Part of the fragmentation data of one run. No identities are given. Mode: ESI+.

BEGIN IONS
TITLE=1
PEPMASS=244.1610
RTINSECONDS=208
184.0727 100
159.0689 94
172.0764 60
242.1562 50
160.0668 45
146.0572 17
101.9497 15
147.0603 15
186.0599 14
175.0770 14
145.0498 13
217.1054 12
173.0839 12
174.0614 12
161.0684 11
169.0771 11
162.0487 10
198.0993 9
END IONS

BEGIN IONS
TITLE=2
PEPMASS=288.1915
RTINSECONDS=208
172.0749 100
184.0762 80
286.1821 66
159.0711 50
160.0713 48
175.0616 47
271.1866 35
270.1820 31
188.0724 27
198.0903 22
158.0651 20
255.1568 20
225.1237 19
115.0637 19
131.0567 17
162.0554 16
199.0829 16
226.1353 16
END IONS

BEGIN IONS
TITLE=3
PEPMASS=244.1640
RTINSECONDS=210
244.1672 100
159.0684 70
172.0753 27
242.1526 15
160.0757 10
173.0776 9
184.0726 9
185.0832 9
158.0569 8
154.0676 5
169.0770 5
201.1250 5
175.0550 5
227.9441 5
105.0361 4
152.0174 4
186.0771 4
168.0756 4
END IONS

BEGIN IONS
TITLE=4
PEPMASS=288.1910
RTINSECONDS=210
159.0698 100
286.1780 64
198.0893 60
175.0628 58
270.1840 51
184.0770 39
188.0722 30
271.1953 24
172.0784 23
185.0839 19
189.0747 18
173.0787 18
146.0599 17
186.0598 16
170.0896 13
140.0499 13
268.1745 13
214.1195 12
END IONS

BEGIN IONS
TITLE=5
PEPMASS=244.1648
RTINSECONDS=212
159.0676 100
172.0745 59
185.0799 26
242.1532 24
160.0769 18
175.0695 17
186.0687 14
143.0759 11
174.0585 10
184.0792 10
168.0756 9
188.0649 9
98.0552 8
162.0486 8
197.0688 8
187.0610 8
189.0803 7
160.9470 6
END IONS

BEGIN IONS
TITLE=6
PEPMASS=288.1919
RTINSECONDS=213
288.1950 100
159.0694 51
286.1852 44
270.1897 27
172.0751 23
160.0714 20
175.0624 14
162.0524 14
198.0941 13
174.0613 13
271.1870 10
184.0779 9
188.0721 8
158.0596 7
173.0805 6
201.0708 6
109.0988 6
183.0637 6
END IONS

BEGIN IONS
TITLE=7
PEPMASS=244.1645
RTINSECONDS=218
159.0668 100
172.0757 22
184.0733 12
160.0715 11
186.0881 9
242.1493 7
175.0652 6
185.0849 6
173.0864 6
174.0529 6
158.0570 5
146.0573 5
168.0756 4
END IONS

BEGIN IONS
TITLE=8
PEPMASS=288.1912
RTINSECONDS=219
288.1955 100
286.1785 34
270.1870 22
159.0653 20
175.0597 15
184.0743 14
172.0763 14
158.0594 13
160.0724 9
162.0595 9
198.0922 8
186.0636 8
202.0954 6
214.1195 6
272.1665 6
174.0578 6
213.9424 5
183.0683 5
END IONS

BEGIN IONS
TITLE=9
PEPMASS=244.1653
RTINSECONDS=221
159.0661 100
172.0762 50
242.1536 24
175.0617 20
184.0718 14
160.0730 12
130.0588 9
186.0861 9
185.0815 7
173.0788 6
118.0639 4
95.0427 4
183.0636 4
END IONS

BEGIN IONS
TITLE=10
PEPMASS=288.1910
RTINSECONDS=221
270.1868 100
286.1804 86
159.0688 62
184.0744 43
175.0600 37
199.0941 33
185.0761 31
130.0661 25
198.0902 24
158.0661 20
160.0667 19
268.1710 18
240.1322 16
172.0703 15
146.0662 14
200.1062 14
188.0662 13
203.0914 13
END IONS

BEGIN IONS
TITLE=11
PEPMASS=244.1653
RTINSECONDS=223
159.0683 100
160.0682 35
172.0762 21
242.1541 16
185.0841 14
184.0699 13
186.0869 9
202.0846 7
175.0636 7
173.0816 6
70.0671 4
187.0612 4
166.0655 4
END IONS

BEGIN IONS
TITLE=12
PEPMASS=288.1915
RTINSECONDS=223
159.0670 100
270.1839 78
286.1814 73
175.0601 37
184.0737 28
198.0917 28
172.0697 22
186.0826 22
176.0676 20
188.0679 20
158.0589 18
160.0716 17
271.1921 16
146.0539 14
162.0521 14
199.0956 13
173.0848 10
272.1865 9
END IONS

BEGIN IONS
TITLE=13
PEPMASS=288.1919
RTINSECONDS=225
270.1854 100
288.1949 76
159.0671 68
271.1884 21
172.0758 19
184.0758 18
286.1807 17
198.0924 15
175.0630 13
186.0863 12
160.0721 12
162.0543 8
199.0994 7
158.0602 7
185.0850 5
176.0660 5
173.0766 4
END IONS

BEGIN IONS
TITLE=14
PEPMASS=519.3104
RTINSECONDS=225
260.1652 100
258.1497 28
261.1644 15
262.1790 6
END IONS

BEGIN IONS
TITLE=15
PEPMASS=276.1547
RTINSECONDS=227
274.1841 100
175.0624 94
276.1580 43
188.0721 32
202.0806 26
273.2076 20
186.0913 20
176.0638 13
244.1292 13
258.1382 13
147.0649 11
173.0827 9
132.0362 9
214.0821 9
104.0519 9
106.0642 9
160.0419 9
187.0870 9
END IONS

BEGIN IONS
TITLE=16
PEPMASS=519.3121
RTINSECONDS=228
260.1632 100
258.1519 38
261.1693 29
458.8159 6
259.1484 6
368.1339 6
263.8947 5
262.1581 5
212.1002 5
251.1707 5
300.0981 5
346.9832 4
172.0654 4
284.1501 4
END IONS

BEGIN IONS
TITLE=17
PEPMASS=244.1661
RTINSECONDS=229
159.0668 100
184.0750 60
242.1555 40
185.0821 36
172.0751 20
173.0779 13
160.0701 12
168.0815 12
175.0611 9
186.0874 7
130.0644 7
147.0679 6
198.0900 5
187.0880 5
158.0569 5
END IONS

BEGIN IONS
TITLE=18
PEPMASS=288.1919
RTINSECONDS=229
159.0665 100
286.1799 81
175.0624 51
198.0926 39
172.0735 36
184.0731 34
146.0580 25
188.0709 21
183.0686 20
186.0807 19
158.0603 16
162.0538 16
160.0739 14
145.0573 13
199.0961 11
173.0787 10
185.0815 9
147.0613 9
END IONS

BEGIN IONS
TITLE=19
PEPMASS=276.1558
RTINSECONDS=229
274.1807 100
175.0608 60
276.1589 30
172.0738 23
159.0689 21
188.0705 20
176.0650 18
162.0595 14
186.0945 12
177.0727 9
202.1061 9
121.0257 8
160.0666 8
173.0787 8
189.0737 8
200.1085 8
178.0529 8
230.1241 8
END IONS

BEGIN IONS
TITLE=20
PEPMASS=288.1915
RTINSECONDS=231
288.1941 100
159.0650 43
286.1786 32
198.0919 23
172.0759 22
184.0735 21
175.0603 21
186.0855 16
162.0551 16
160.0747 13
158.0569 9
176.0623 7
199.0933 7
174.0567 6
188.0683 6
144.0424 6
270.1911 4
161.0762 4
END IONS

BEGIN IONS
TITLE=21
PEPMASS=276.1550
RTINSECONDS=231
175.0620 100
274.1825 71
159.0663 32
188.0715 23
176.0660 15
273.2069 12
147.0698 12
189.0785 12
202.0779 10
146.0603 8
160.0817 7
174.0528 7
162.0523 6
133.0540 6
187.0609 5
217.1051 5
173.0871 5
178.0446 4
END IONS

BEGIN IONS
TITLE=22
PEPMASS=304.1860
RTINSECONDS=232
286.1786 100
184.0696 19
158.0569 18
176.0706 16
196.0677 15
175.0629 15
287.1760 15
159.0624 14
198.0941 14
202.0830 14
270.9095 13
172.0738 12
147.0679 10
276.1594 10
186.0510 9
163.0725 9
174.0506 9
212.0724 8
END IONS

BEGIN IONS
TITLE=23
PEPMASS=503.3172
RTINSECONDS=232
244.1687 100
245.1722 17
260.1706 14
407.8977 5
159.0682 5
261.1641 5
276.1700 4
END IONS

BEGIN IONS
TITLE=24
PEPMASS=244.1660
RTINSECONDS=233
244.1696 100
159.0670 83
172.0741 35
184.0730 25
186.0569 20
160.0682 15
173.0840 15
130.0648 13
158.0569 11
242.1469 10
174.0642 8
177.0340 6
162.0517 5
188.0927 5
146.0588 4
177.8916 4
231.0921 4
142.0636 4
END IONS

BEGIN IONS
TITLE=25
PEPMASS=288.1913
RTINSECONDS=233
159.0665 100
286.1815 95
175.0586 46
184.0723 36
172.0732 35
158.0580 25
162.0548 22
160.0720 21
186.0789 20
198.0920 17
270.1864 14
199.1021 12
185.0836 8
202.0844 8
176.0714 7
163.0624 6
183.0746 6
173.0824 6
END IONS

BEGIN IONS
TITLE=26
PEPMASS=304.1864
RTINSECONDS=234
286.1805 100
304.1880 29
287.1806 25
159.0681 25
198.0871 19
184.0727 10
160.0701 9
175.0616 8
158.0569 7
176.0692 6
202.0807 5
226.1299 4
183.0649 4
END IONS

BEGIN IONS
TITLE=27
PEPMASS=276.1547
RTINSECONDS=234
274.1823 100
175.0612 90
159.0688 34
273.2003 29
147.0666 20
188.0693 19
176.0656 15
174.0572 13
172.0806 13
202.0914 10
189.0763 9
119.0703 8
133.0489 6
204.0554 6
213.1227 6
228.1847 6
191.0663 5
248.1694 5
END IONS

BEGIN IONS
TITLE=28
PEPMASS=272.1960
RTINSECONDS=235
159.0676 100
270.1871 80
184.0735 69
172.0765 35
185.0808 31
186.0868 21
175.0601 11
198.0937 9
160.0706 9
187.0916 7
130.0678 7
173.0734 7
168.0832 7
146.0571 6
END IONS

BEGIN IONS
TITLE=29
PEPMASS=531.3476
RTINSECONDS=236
270.1844 100
260.1625 76
272.1984 54
261.1708 16
271.1970 13
273.1992 11
274.1831 9
244.1594 6
159.0603 6
241.1310 6
393.0637 5
102.0205 5
287.1454 5
303.0317 5
120.0392 5
206.8146 5
229.1584 4
346.0107 4
END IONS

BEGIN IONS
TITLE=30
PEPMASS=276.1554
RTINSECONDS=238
274.1796 100
175.0625 88
188.0691 34
159.0696 30
146.0566 22
147.0707 20
172.0774 18
176.0644 18
189.0805 16
202.0818 16
162.0544 13
161.0765 9
160.0670 8
230.1051 8
178.0486 7
185.9122 7
186.0948 7
92.0590 7
END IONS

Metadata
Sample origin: Pseudomonas aeruginosa
Mass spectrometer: microTOF LC
Strain: PA14
Extract: ethyl acetate/methanol
Genotype: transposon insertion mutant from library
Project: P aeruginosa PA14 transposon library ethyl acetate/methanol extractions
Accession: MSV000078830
